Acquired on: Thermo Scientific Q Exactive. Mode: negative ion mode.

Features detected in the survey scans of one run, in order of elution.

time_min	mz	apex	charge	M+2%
11.45	207.002	6.4e4	-	-
11.45	183.974	6.4e4	-	-
11.45	289.108	6.0e4	-	-
11.45	534.151	5.9e4	-	-
11.45	159.066	5.8e4	-	-
11.45	560.164	5.6e4	-	-
11.45	132.045	5.4e4	-	-
11.45	354.085	5.2e4	-	-
11.45	260.007	4.8e4	-	-
11.45	210.015	4.7e4	-	-
11.45	250.145	4.7e4	-	-
11.45	349.091	4.6e4	-	-
11.45	125.035	4.3e4	-	-
11.45	397.101	4.3e4	-	-
11.45	227.005	3.8e4	-	-
11.47	255.132	3.3e5	1	-
11.47	156.064	2.4e5	-	-
11.47	222.015	2.0e5	-	-
11.47	379.112	1.9e5	-	-
11.47	254.106	1.6e5	-	-
11.47	205.004	1.3e5	-	-
11.47	331.118	1.0e5	-	-
11.47	200.054	9.3e4	-	-
11.47	215.996	9.0e4	-	-
11.47	166.014	8.2e4	-	-
11.47	100.933	7.8e4	-	-
11.47	214.048	7.7e4	-	-
11.47	121.014	7.0e4	-	-
11.47	96.977	6.8e4	-	-
11.47	379.091	6.7e4	-	-
11.47	225.051	6.3e4	-	-
11.47	415.067	6.2e4	-	-
11.47	164.035	5.9e4	-	-
11.47	425.123	5.5e4	-	-
11.47	111.009	5.5e4	-	-
11.47	284.267	5.3e4	-	-
11.47	263.082	4.7e4	-	-
11.47	327.181	4.4e4	-	-
11.47	220.146	3.8e4	-	-
11.49	135.894	1.7e5	-	-
11.49	123.945	9.6e4	-	-
11.49	315.113	9.1e4	-	-
11.49	137.892	6.8e4	-	-
11.49	192.061	6.5e4	-	-
11.49	80.917	5.9e4	-	-
11.49	213.186	4.6e4	-	-
11.52	174.030	1.7e5	-	-
11.52	148.906	1.6e5	-	-
11.52	203.869	1.3e5	-	-
11.52	205.867	1.2e5	-	-
11.52	116.058	8.8e4	-	-
11.52	120.020	7.0e4	-	-
11.52	139.043	6.7e4	-	-
11.52	173.004	6.5e4	-	-
11.52	116.049	6.4e4	-	-
11.52	94.925	5.9e4	-	-
11.52	176.027	5.9e4	-	-
11.52	280.077	5.3e4	-	-
11.52	356.064	4.5e4	-	-
11.52	196.025	4.4e4	-	-
11.52	295.125	4.2e4	-	-
11.52	90.010	4.1e4	-	-
11.52	220.971	3.9e4	-	-
11.54	225.015	2.3e5	-	-
11.54	95.980	1.1e5	-	-
11.54	173.056	1.0e5	-	-
11.54	127.076	1.0e5	-	-
11.54	221.154	1.0e5	-	-
11.54	132.900	9.6e4	-	-
11.54	114.056	8.1e4	-	-
11.54	92.928	8.1e4	-	-
11.54	157.098	7.2e4	-	-
11.54	314.053	6.2e4	-	-
11.54	235.181	5.8e4	-	-
11.54	176.983	5.4e4	-	-
11.54	329.152	5.0e4	-	-
11.54	173.957	5.0e4	-	-
11.54	180.037	4.5e4	-	-
11.54	262.028	4.5e4	-	-
11.54	114.975	4.3e4	-	-
11.54	251.067	4.3e4	-	-
11.54	304.039	4.1e4	-	-
11.54	371.111	3.8e4	-	-
11.57	171.066	2.1e5	-	-
11.57	116.053	6.7e4	-	-
11.57	290.037	6.2e4	-	-
11.59	210.931	1.8e5	-	-
11.59	238.067	9.2e4	-	-
11.59	252.978	5.2e4	-	-
11.59	209.934	4.3e4	-	-
11.59	136.893	4.2e4	-	-
11.59	236.992	4.0e4	-	-
11.61	250.981	1.3e5	-	-
11.61	173.957	5.0e4	-	-
11.61	78.919	4.3e4	-	-
11.61	114.897	3.8e4	-	-
11.64	224.056	6.8e4	-	-
11.64	232.924	5.8e4	-	-
11.64	176.983	5.6e4	-	-
11.64	174.954	4.2e4	-	-
